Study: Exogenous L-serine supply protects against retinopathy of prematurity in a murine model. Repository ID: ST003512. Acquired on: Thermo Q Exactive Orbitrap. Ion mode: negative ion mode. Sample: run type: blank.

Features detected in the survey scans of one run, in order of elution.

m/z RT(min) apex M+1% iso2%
232.8947 28.44 5.3e3 - -
189.9639 28.44 5.1e3 - -
112.0390 28.46 6.5e3 - -
138.9510 28.46 5.1e3 - -
154.9106 28.48 1.4e4 - -
76.9564 28.48 1.0e4 - -
221.9115 28.48 6.5e3 - -
196.9429 28.51 5.3e3 - -
574.8712 28.53 5.1e3 - -
78.3827 28.55 7.0e3 - -
117.0191 28.55 6.5e3 - -
185.1104 28.55 6.0e3 - -
164.0645 28.55 5.2e3 - -
216.9204 28.57 1.5e4 - -
115.5742 28.57 5.2e3 - -
172.9154 28.60 3.0e4 - -
88.4867 28.60 5.5e3 - -
76.9565 28.64 1.0e4 - -
118.9918 28.64 1.0e4 - -
172.9977 28.71 2.7e4 - -
88.4866 28.71 6.0e3 - -
321.1000 28.71 5.1e3 - -
100.6781 28.71 5.1e3 - -
176.9278 28.73 2.6e4 - -
216.9205 28.76 1.8e4 - -
69.9155 28.76 5.3e3 - -
176.0452 28.78 7.7e3 - -
135.0299 28.78 6.9e3 - -
173.0817 28.78 6.1e3 - -
241.0827 28.78 5.0e3 - -
108.0383 28.83 5.6e3 - -
119.0392 28.85 9.7e3 - -
258.9677 28.85 5.7e3 - -
136.9351 28.89 2.2e4 - -
172.9983 28.96 2.6e4 - -
112.0503 28.96 5.7e3 - -
278.9210 28.96 5.2e3 - -
342.9968 28.96 5.2e3 - -
107.0367 28.96 5.1e3 - -
154.9115 29.01 1.4e4 - -
161.0456 29.01 1.3e4 - -
160.0614 29.01 6.2e3 - -
183.0663 29.01 5.1e3 - -
141.0655 29.03 5.1e3 - -
134.0387 29.08 5.6e3 - -
162.0296 29.08 5.5e3 - -
76.9812 29.10 9.0e3 - -
167.0561 29.10 6.1e3 - -
87.0075 29.10 5.1e3 - -
84.0191 29.12 8.4e3 - -
173.0820 29.12 5.7e3 - -
158.0346 29.12 5.5e3 - -
156.0553 29.12 5.0e3 - -
115.0387 29.14 5.8e3 - -
172.9158 29.17 2.9e4 - -
164.0644 29.17 5.3e3 - -
191.0561 29.19 1.0e4 - -
184.0615 29.19 6.4e3 - -
204.0878 29.19 6.3e3 - -
69.9151 29.19 5.4e3 - -
198.9971 29.19 5.3e3 - -
161.0456 29.21 1.3e4 - -
193.0717 29.21 9.4e3 - -
111.0550 29.21 7.8e3 - -
174.0658 29.21 7.2e3 - -
158.0457 29.21 6.9e3 - -
190.0607 29.26 7.2e3 - -
232.0827 29.26 6.3e3 - -
220.0827 29.28 5.2e3 - -
164.0815 29.30 6.3e3 - -
191.0925 29.30 6.1e3 - -
149.0455 29.35 1.8e4 - -
117.0192 29.35 8.7e3 - -
84.6914 29.35 7.2e3 - -
147.0299 29.35 6.9e3 - -
203.0924 29.35 6.8e3 - -
200.0564 29.35 6.5e3 - -
106.0199 29.35 6.1e3 - -
153.0292 29.35 5.6e3 - -
161.0819 29.35 5.3e3 - -
176.0564 29.35 5.2e3 - -
176.9278 29.37 2.5e4 - -
74.9924 29.37 5.8e3 - -
216.9204 29.48 1.3e4 - -
74.9904 29.48 5.3e3 - -
118.9926 29.51 8.4e3 - -
154.9118 29.55 1.3e4 - -
172.9983 29.58 2.7e4 - -
136.9351 29.60 2.3e4 - -
149.0453 29.60 1.3e4 - -
154.9814 29.62 1.4e4 - -
108.0553 29.62 5.6e3 - -
204.9382 29.62 5.3e3 - -
214.9657 29.67 6.3e3 - -
134.0394 29.69 5.2e3 - -
216.9205 29.83 1.6e4 - -
84.6914 29.87 5.4e3 - -
